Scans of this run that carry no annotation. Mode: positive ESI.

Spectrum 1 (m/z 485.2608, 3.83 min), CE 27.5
# dominant, >25%
91.954 146.983 485.265 91.949 428.292 405.161 419.420 160.935 59.030 57.996

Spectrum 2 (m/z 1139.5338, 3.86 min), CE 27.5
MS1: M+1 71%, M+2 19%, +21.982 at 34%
# dominant, >25%
616.179
# intermediate, 5-25%
86.097 487.283 146.983
# minor, <5%
546.355 547.361 104.107 488.286 657.203

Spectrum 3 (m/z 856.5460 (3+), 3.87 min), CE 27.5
# dominant, >25%
311.296 309.280 2340.872 1296.074 933.673 455.543 410.020
# intermediate, 5-25%
248.108 177.113

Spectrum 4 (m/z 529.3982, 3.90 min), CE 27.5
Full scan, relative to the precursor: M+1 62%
# dominant, >25%
184.074 104.107
# intermediate, 5-25%
529.400 91.952 146.982 511.389
# minor, <5%
186.078 86.097 66.928 473.876 342.309 185.077 336.165 155.117

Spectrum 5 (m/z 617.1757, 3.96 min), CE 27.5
# dominant, >25%
617.181
# intermediate, 5-25%
558.167 91.951 473.286 96.068 189.222 246.931

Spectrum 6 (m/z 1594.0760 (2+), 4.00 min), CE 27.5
# dominant, >25%
546.355 487.281 547.358
# intermediate, 5-25%
488.284 1069.721 1070.723
# minor, <5%
538.388

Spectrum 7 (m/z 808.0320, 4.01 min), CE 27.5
# dominant, >25%
91.954 91.948 330.851 89.060 104.108 188.846 399.206 261.952 404.471 300.144 62.934

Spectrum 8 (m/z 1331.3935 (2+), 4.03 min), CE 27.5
# dominant, >25%
546.355 487.281
# intermediate, 5-25%
547.358 488.285 1069.722
# minor, <5%
538.389 1070.724 341.306

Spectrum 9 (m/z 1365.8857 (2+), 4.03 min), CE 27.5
# dominant, >25%
546.355 487.281
# intermediate, 5-25%
547.358 1069.720 488.285
# minor, <5%
1070.725 538.390 487.353

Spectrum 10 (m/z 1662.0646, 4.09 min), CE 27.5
# dominant, >25%
546.355 487.280 547.361
# intermediate, 5-25%
488.284 537.405 883.629 344.014 214.884 368.157 146.981 215.518
# minor, <5%
188.825 133.898 156.579

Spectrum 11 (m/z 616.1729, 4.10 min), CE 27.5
# dominant, >25%
616.178 557.165
# intermediate, 5-25%
91.951 146.982 489.285 432.221
# minor, <5%
579.926 324.112 376.400 379.419 558.637 50.910 296.057

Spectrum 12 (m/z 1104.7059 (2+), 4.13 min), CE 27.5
# dominant, >25%
546.353 487.281 547.358
# intermediate, 5-25%
488.284 1723.135 1587.363 1794.798 384.478 692.927 488.950 752.945 749.865 401.221 291.401

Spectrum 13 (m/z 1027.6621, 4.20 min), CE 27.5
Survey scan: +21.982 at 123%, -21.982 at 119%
# dominant, >25%
487.280 104.107 91.949 91.955 89.060 546.354 184.074 634.861 690.416 293.131 151.853 230.894

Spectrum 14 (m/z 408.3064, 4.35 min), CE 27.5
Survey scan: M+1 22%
# dominant, >25%
250.178 81.019 91.949 397.172 147.856

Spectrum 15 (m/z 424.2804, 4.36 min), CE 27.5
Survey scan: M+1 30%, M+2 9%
# dominant, >25%
91.950 141.813 92.223 61.467 74.680 72.830 59.671

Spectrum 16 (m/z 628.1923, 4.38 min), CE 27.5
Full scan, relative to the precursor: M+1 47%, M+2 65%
# dominant, >25%
104.107 501.295 184.074
# intermediate, 5-25%
146.982 451.744 241.056 266.975

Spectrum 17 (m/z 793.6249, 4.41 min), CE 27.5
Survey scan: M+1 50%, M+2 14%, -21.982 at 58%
# dominant, >25%
250.179 221.176 81.019 89.060
# intermediate, 5-25%
133.086 266.173 94.027 91.954 192.137 206.154 398.876 236.163 178.121 244.199

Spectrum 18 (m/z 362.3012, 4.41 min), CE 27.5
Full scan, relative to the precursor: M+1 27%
# dominant, >25%
362.304
# minor, <5%
91.953 197.122 187.963

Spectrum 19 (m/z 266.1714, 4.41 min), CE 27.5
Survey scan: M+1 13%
# dominant, >25%
266.173
# minor, <5%
220.167 90.994 91.951 106.902 147.924

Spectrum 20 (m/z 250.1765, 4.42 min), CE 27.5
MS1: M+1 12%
# dominant, >25%
250.178
# minor, <5%
91.953

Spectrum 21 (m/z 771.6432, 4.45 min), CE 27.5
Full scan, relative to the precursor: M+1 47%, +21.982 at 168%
# dominant, >25%
89.060 91.949 91.954 292.062 736.937 569.052 243.773 386.376 137.963 332.046 98.123

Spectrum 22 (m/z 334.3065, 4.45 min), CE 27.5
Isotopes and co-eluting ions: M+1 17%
# dominant, >25%
91.950 267.215 96.780 76.895 50.763 53.210

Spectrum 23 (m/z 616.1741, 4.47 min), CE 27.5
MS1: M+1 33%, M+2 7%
# dominant, >25%
616.178 91.952 557.165
# intermediate, 5-25%
288.951 225.154 399.722 435.876 254.205 147.921 140.949

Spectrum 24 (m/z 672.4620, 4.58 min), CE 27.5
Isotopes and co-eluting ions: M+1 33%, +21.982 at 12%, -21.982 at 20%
# dominant, >25%
672.469 313.275 219.176 91.950
# intermediate, 5-25%
500.337 148.114 195.764 233.923 57.973

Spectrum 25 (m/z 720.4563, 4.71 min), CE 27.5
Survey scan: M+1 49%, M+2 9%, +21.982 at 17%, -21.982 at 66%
# dominant, >25%
459.250
# intermediate, 5-25%
441.239 184.074 502.291 339.290 91.952 219.175 51.027 120.967 703.439
# minor, <5%
156.907 164.009 77.044 83.871

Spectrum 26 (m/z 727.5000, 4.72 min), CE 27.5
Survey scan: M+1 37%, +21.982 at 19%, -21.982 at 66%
# dominant, >25%
466.293
# intermediate, 5-25%
448.286 91.950 509.337 297.869 347.071 602.422 271.940 414.086 485.821 544.558 79.075 81.109

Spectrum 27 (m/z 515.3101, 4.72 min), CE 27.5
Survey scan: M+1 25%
# dominant, >25%
146.982 91.952 515.308 111.117 80.082

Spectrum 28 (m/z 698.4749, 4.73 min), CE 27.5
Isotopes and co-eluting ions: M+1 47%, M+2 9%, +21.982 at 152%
# dominant, >25%
339.290 219.175
# intermediate, 5-25%
91.954 91.948 62.061 423.339 648.184 366.859 183.938

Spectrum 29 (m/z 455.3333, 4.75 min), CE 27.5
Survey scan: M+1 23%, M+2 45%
# dominant, >25%
455.336
# intermediate, 5-25%
91.950 93.910
# minor, <5%
61.074

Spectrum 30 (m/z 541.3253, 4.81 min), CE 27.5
# dominant, >25%
91.953 541.323 508.241 146.983
# intermediate, 5-25%
508.314 446.042 238.740 487.010

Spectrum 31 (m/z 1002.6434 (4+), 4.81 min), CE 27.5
# dominant, >25%
309.280
# intermediate, 5-25%
654.984 310.280 548.263 816.367 454.166 324.273 303.035

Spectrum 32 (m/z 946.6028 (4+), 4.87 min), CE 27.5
# dominant, >25%
309.279 1176.843 537.979
# intermediate, 5-25%
607.540 456.316

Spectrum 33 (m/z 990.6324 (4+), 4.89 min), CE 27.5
# dominant, >25%
309.281 1773.295 1298.812 537.829 632.869 310.281 394.573

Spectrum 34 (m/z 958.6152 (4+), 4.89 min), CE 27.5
# dominant, >25%
309.279 310.283
# intermediate, 5-25%
1128.969 929.491 518.424 518.349 298.390 530.734 383.515 278.638

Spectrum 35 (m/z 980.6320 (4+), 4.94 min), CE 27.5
# dominant, >25%
309.279
# intermediate, 5-25%
310.282 307.264 2583.720 2428.210 639.174 1288.347 645.140 1354.330 340.404

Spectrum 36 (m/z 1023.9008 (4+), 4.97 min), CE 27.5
# dominant, >25%
309.280 3099.264 508.353 307.263 1638.822 386.389

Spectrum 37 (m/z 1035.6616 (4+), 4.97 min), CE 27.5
# dominant, >25%
309.281 1150.391 508.391 1187.412 1330.364
# intermediate, 5-25%
310.284

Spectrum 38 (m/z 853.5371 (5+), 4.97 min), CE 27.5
# dominant, >25%
309.279 310.284
# intermediate, 5-25%
508.467 1674.357 1368.959 313.153 378.523

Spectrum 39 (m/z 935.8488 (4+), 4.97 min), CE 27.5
# dominant, >25%
309.280 310.282 2585.202
# intermediate, 5-25%
307.264 2205.365 364.117

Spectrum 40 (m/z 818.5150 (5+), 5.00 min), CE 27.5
# dominant, >25%
309.279
# intermediate, 5-25%
508.365 1577.440 1415.583 283.266 307.264 310.283 361.025

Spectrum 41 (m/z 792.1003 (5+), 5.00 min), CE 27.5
# dominant, >25%
309.280 2456.754 1818.557
# intermediate, 5-25%
283.264

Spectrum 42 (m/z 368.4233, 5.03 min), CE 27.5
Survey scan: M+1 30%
# dominant, >25%
368.426
# minor, <5%
91.952 274.980 78.967

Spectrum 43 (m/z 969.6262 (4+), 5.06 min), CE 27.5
# dominant, >25%
309.280
# intermediate, 5-25%
310.283 787.122 1092.756 956.513 307.266 879.650 361.133 812.506 388.036

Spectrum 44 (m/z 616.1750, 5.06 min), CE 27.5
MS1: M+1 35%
# dominant, >25%
616.178 91.952
# intermediate, 5-25%
284.833 66.019

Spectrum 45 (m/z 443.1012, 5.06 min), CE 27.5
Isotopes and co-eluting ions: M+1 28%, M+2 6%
# dominant, >25%
443.103
# intermediate, 5-25%
91.951
# minor, <5%
224.748 203.230 70.881

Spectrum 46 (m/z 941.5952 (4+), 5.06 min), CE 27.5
# dominant, >25%
309.280
# intermediate, 5-25%
310.283 508.322 3225.917 2187.884 1559.221 465.710 433.726 556.376 426.304 300.820

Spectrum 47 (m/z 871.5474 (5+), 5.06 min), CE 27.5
# dominant, >25%
309.279
# intermediate, 5-25%
310.282 508.386 1597.636 1512.006 1708.492 2054.172 434.437

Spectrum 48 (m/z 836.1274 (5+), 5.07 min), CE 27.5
# dominant, >25%
309.280
# intermediate, 5-25%
1867.894 707.645 2763.990 583.228 613.614 310.283 469.934

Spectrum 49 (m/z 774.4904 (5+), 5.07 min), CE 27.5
# dominant, >25%
309.280 2712.060 919.819 2340.412 967.689 1437.094 1144.960 1331.652 584.515 801.317
# intermediate, 5-25%
281.333 382.754 386.353 410.084

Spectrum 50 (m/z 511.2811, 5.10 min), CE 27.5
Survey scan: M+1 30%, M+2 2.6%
# dominant, >25%
142.939
# intermediate, 5-25%
91.949 91.954 120.116 341.167

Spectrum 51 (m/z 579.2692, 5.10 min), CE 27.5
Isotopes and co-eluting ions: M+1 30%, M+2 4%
# dominant, >25%
164.921 142.939
# intermediate, 5-25%
184.074 91.953 104.107 555.896 205.821 73.036

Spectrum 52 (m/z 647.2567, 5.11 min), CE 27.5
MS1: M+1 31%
# dominant, >25%
164.921 232.908 142.939
# intermediate, 5-25%
184.074 91.950
# minor, <5%
91.954 185.077 221.023 453.086 433.706 63.924

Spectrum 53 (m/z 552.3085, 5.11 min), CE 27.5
# dominant, >25%
184.074 104.107 142.939
# intermediate, 5-25%
534.393 511.295
# minor, <5%
91.951 86.097 125.000 128.079 173.205 513.091 307.825

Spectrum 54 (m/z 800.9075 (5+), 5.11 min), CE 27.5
# dominant, >25%
309.279 310.284
# intermediate, 5-25%
3659.298 1215.854 592.043 413.080 285.926

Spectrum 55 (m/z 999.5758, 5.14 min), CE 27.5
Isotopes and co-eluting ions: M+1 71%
# dominant, >25%
91.951 262.889 164.921 89.060 309.279 133.086
# intermediate, 5-25%
742.678 745.052 650.428 117.876 168.962 112.141

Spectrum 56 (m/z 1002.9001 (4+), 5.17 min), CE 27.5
# dominant, >25%
309.279
# intermediate, 5-25%
310.283 1378.396 371.229 917.372 327.203 412.648 350.673

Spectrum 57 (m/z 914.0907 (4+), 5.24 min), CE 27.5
# dominant, >25%
309.279
# intermediate, 5-25%
3351.521 3343.508 283.177 310.285 508.376 744.523 762.957 280.308 552.689 699.458 445.578 296.185 297.746

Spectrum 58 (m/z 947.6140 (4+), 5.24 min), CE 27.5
# dominant, >25%
309.279
# intermediate, 5-25%
310.286 1872.241 3153.779 309.309 624.599 463.679 722.706 487.897 327.203 326.138

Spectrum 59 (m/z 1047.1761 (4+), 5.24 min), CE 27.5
# dominant, >25%
309.279
# intermediate, 5-25%
2525.113 3349.622 680.636 684.517 908.140 1111.945 310.283 687.508 986.995 642.633 432.763 374.847 293.772

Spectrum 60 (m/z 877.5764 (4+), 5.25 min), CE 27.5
# dominant, >25%
309.280
# intermediate, 5-25%
310.285 2849.131 508.378 2633.722 548.956 390.305 796.046 665.699 545.614 438.346 677.815 440.126 295.542

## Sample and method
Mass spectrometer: Thermo Q Exactive Orbitrap
Study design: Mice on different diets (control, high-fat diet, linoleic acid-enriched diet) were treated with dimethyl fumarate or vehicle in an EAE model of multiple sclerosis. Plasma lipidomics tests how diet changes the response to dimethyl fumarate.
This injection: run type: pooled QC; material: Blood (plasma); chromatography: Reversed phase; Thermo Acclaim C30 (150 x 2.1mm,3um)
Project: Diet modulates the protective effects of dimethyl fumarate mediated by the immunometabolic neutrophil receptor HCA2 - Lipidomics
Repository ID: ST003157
